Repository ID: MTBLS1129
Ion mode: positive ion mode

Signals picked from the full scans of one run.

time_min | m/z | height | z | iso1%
10.58 | 218.148 | 9.0e3 | - | -
10.58 | 162.103 | 6.5e3 | - | -
10.58 | 204.124 | 6.1e3 | - | -
10.58 | 191.128 | 5.9e3 | - | -
10.58 | 177.113 | 5.8e3 | - | -
10.58 | 100.111 | 5.5e3 | - | -
10.58 | 479.247 | 4.9e3 | - | -
10.59 | 620.435 | 9.6e3 | - | -
10.59 | 110.071 | 9.1e3 | - | -
10.59 | 206.140 | 5.7e3 | - | -
10.59 | 305.157 | 3.3e4 | - | -
10.59 | 723.494 | 3.2e4 | - | -
10.59 | 854.563 | 2.2e4 | 1 | 27
10.59 | 393.210 | 2.1e4 | - | -
10.59 | 802.522 | 1.8e4 | 1 | 60
10.59 | 901.569 | 1.8e4 | - | -
10.59 | 437.236 | 1.7e4 | - | -
10.59 | 820.520 | 1.6e4 | - | -
10.60 | 494.807 | 2.5e4 | - | -
10.60 | 818.594 | 2.4e4 | 1 | 31
10.60 | 860.624 | 1.9e4 | 1 | 43
10.60 | 825.537 | 1.9e4 | - | -
10.60 | 721.473 | 1.9e4 | - | -
10.60 | 666.478 | 1.8e4 | - | -
10.60 | 747.491 | 1.4e4 | - | -
10.60 | 800.524 | 1.3e4 | 1 | 61
10.60 | 810.886 | 1.1e4 | - | -
10.60 | 866.513 | 9.0e3 | - | -
10.60 | 751.048 | 3.6e4 | 1 | 53
10.60 | 791.557 | 3.3e4 | - | -
10.60 | 870.547 | 3.3e4 | 1 | 34
10.60 | 392.783 | 3.3e4 | - | -
10.60 | 764.055 | 2.9e4 | 2 | 150
10.60 | 362.238 | 2.8e4 | - | -
10.60 | 793.066 | 2.8e4 | 2 | 99
10.60 | 425.780 | 2.5e4 | - | -
10.60 | 689.558 | 2.5e4 | 1 | 56
10.60 | 779.049 | 2.5e4 | 2 | 121
10.60 | 405.791 | 2.3e4 | - | -
10.60 | 273.917 | 2.2e4 | - | -
10.60 | 458.854 | 2.1e4 | - | -
10.60 | 750.046 | 1.9e4 | - | -
10.60 | 784.867 | 1.9e4 | - | -
10.60 | 385.900 | 1.9e4 | - | -
10.60 | 729.588 | 1.8e4 | - | -
10.60 | 858.585 | 1.7e4 | - | -
10.60 | 743.533 | 1.5e4 | - | -
10.60 | 461.800 | 1.4e4 | - | -
10.60 | 383.785 | 1.4e4 | - | -
10.60 | 544.338 | 1.3e4 | - | -
10.60 | 765.553 | 1.3e4 | - | -
10.60 | 346.260 | 1.3e4 | - | -
10.60 | 785.075 | 1.2e4 | - | -
10.60 | 786.071 | 1.2e4 | - | -
10.60 | 738.531 | 1.1e4 | - | -
10.60 | 373.271 | 1.1e4 | - | -
10.60 | 223.987 | 1.1e4 | - | -
10.60 | 293.888 | 8.3e3 | - | -
10.60 | 489.757 | 6.1e3 | - | -
10.61 | 627.536 | 3.5e4 | - | -
10.61 | 502.322 | 3.5e4 | - | -
10.61 | 410.761 | 3.5e4 | 2 | 50
10.61 | 718.562 | 3.3e4 | - | -
10.61 | 426.320 | 3.1e4 | 2 | 34
10.61 | 702.544 | 3.1e4 | - | -
10.61 | 463.741 | 3.0e4 | 2 | 51
10.61 | 404.788 | 2.9e4 | 2 | 46
10.61 | 385.280 | 2.9e4 | - | -
10.61 | 392.283 | 2.8e4 | - | -
10.61 | 689.553 | 2.8e4 | 1 | 50
10.61 | 403.764 | 2.6e4 | - | -
10.61 | 477.755 | 2.6e4 | - | -
10.61 | 381.742 | 2.6e4 | 2 | 43
10.61 | 720.588 | 2.5e4 | 1 | 71
10.61 | 763.610 | 2.5e4 | - | -
10.61 | 390.765 | 2.5e4 | - | -
10.61 | 364.256 | 2.4e4 | - | -
10.61 | 842.518 | 2.4e4 | 1 | 67
10.61 | 700.528 | 2.4e4 | - | -
10.61 | 776.558 | 2.4e4 | 1 | 55
10.61 | 577.515 | 2.4e4 | 1 | 37
10.61 | 771.618 | 2.3e4 | - | -
10.61 | 395.758 | 2.2e4 | 2 | 52
10.61 | 601.515 | 2.1e4 | 1 | 36
10.61 | 394.750 | 2.0e4 | - | -
10.61 | 797.631 | 1.9e4 | - | -
10.61 | 339.218 | 1.8e4 | - | -
10.61 | 822.642 | 1.7e4 | - | -
10.61 | 575.502 | 1.7e4 | - | -
10.61 | 717.582 | 1.6e4 | - | -
10.61 | 497.191 | 1.6e4 | - | -
10.61 | 719.584 | 1.6e4 | - | -
10.61 | 548.406 | 1.4e4 | - | -
10.61 | 625.516 | 1.4e4 | 1 | 38
10.61 | 605.547 | 1.3e4 | - | -
10.61 | 476.750 | 1.3e4 | - | -
10.61 | 476.309 | 1.3e4 | - | -
10.61 | 320.196 | 1.2e4 | - | -
10.61 | 423.765 | 1.1e4 | - | -
10.61 | 384.781 | 1.1e4 | - | -
10.61 | 387.267 | 1.1e4 | - | -
10.61 | 240.965 | 1.0e4 | - | -
10.61 | 456.755 | 1.0e4 | - | -
10.61 | 473.726 | 1.0e4 | - | -
10.61 | 736.592 | 9.8e3 | - | -
10.61 | 345.207 | 9.0e3 | - | -
10.61 | 611.537 | 8.3e3 | - | -
10.61 | 408.771 | 8.3e3 | - | -
10.61 | 475.217 | 7.8e3 | - | -
10.61 | 526.291 | 7.5e3 | - | -
10.61 | 159.948 | 7.3e3 | - | -
10.61 | 609.523 | 7.1e3 | - | -
10.61 | 846.502 | 6.9e3 | - | -
10.61 | 583.511 | 6.6e3 | - | -
10.61 | 438.789 | 6.2e3 | - | -
10.61 | 433.812 | 4.8e3 | - | -
10.61 | 271.916 | 3.2e4 | - | -
10.61 | 627.530 | 3.1e4 | - | -
10.61 | 100.957 | 2.3e4 | - | -
10.61 | 361.271 | 1.8e4 | - | -
10.61 | 337.201 | 1.7e4 | - | -
10.61 | 343.788 | 1.7e4 | - | -
10.61 | 143.982 | 1.5e4 | - | -
10.61 | 404.260 | 1.5e4 | - | -
10.61 | 299.888 | 1.5e4 | - | -
10.61 | 331.843 | 1.5e4 | - | -
10.61 | 716.518 | 1.3e4 | - | -
10.61 | 490.817 | 1.2e4 | - | -
10.61 | 335.167 | 1.1e4 | - | -
10.61 | 370.750 | 1.0e4 | - | -
10.61 | 472.725 | 1.0e4 | - | -
10.61 | 378.751 | 9.6e3 | - | -
10.61 | 382.748 | 9.4e3 | - | -
10.61 | 360.218 | 7.9e3 | - | -
10.61 | 265.903 | 7.5e3 | - | -
10.61 | 369.744 | 6.3e3 | - | -
10.61 | 457.268 | 6.1e3 | - | -
10.61 | 294.165 | 6.0e3 | - | -
10.61 | 145.933 | 5.6e3 | - | -
10.61 | 379.760 | 5.5e3 | - | -
10.62 | 230.889 | 3.6e4 | - | -
10.62 | 247.894 | 3.0e4 | - | -
10.62 | 407.762 | 1.4e4 | - | -
10.62 | 379.252 | 1.3e4 | - | -
10.62 | 481.237 | 1.0e4 | - | -
10.62 | 471.723 | 7.6e3 | - | -
10.62 | 165.986 | 3.7e4 | - | -
10.62 | 124.957 | 2.1e4 | - | -
10.62 | 953.422 | 1.6e4 | - | -
10.62 | 167.984 | 1.0e4 | - | -
10.62 | 173.930 | 6.9e3 | - | -
10.62 | 494.241 | 5.8e3 | - | -
10.62 | 177.958 | 4.8e3 | - | -
10.63 | 943.399 | 2.5e4 | - | -
10.63 | 163.991 | 1.9e4 | - | -
10.63 | 182.960 | 1.5e4 | - | -
10.63 | 138.994 | 1.1e4 | - | -
10.63 | 303.883 | 9.2e3 | - | -
10.63 | 127.968 | 7.9e3 | - | -
10.63 | 135.993 | 4.9e3 | - | -
10.63 | 241.884 | 2.8e4 | - | -
10.63 | 174.954 | 2.7e4 | - | -
10.63 | 369.350 | 2.1e4 | 1 | 31
10.63 | 133.929 | 1.4e4 | - | -
10.63 | 126.971 | 1.3e4 | - | -
10.63 | 197.916 | 1.3e4 | - | -
10.63 | 99.513 | 1.1e4 | - | -
10.63 | 215.924 | 7.3e3 | - | -
10.64 | 131.929 | 3.0e4 | - | -
10.64 | 90.507 | 2.7e4 | - | -
10.64 | 247.167 | 2.0e4 | - | -
10.64 | 115.963 | 1.9e4 | - | -
10.64 | 125.082 | 1.4e4 | - | -
10.64 | 278.891 | 1.3e4 | - | -
10.64 | 186.956 | 1.2e4 | - | -
10.64 | 238.943 | 1.1e4 | - | -
10.64 | 163.097 | 1.1e4 | - | -
10.64 | 91.505 | 1.1e4 | - | -
10.64 | 156.986 | 9.7e3 | - | -
10.64 | 149.082 | 8.3e3 | - | -
10.64 | 148.087 | 8.0e3 | - | -
10.64 | 117.958 | 7.7e3 | - | -
10.64 | 101.951 | 7.6e3 | - | -
10.64 | 243.919 | 7.5e3 | - | -
10.64 | 266.935 | 6.3e3 | - | -
10.64 | 256.954 | 6.2e3 | - | -
10.64 | 201.976 | 6.1e3 | - | -
10.64 | 213.888 | 5.0e3 | - | -
10.64 | 111.983 | 2.0e4 | - | -
10.64 | 165.113 | 1.0e4 | - | -
10.64 | 272.933 | 9.7e3 | - | -
10.64 | 231.904 | 8.9e3 | - | -
10.64 | 237.866 | 8.8e3 | - | -
10.64 | 243.922 | 7.2e3 | - | -
10.64 | 108.961 | 6.8e3 | - | -
10.64 | 209.938 | 5.5e3 | - | -
10.64 | 189.113 | 5.4e3 | - | -
10.64 | 226.911 | 5.4e3 | - | -
10.64 | 293.853 | 4.9e3 | - | -
10.65 | 81.522 | 3.5e4 | - | -
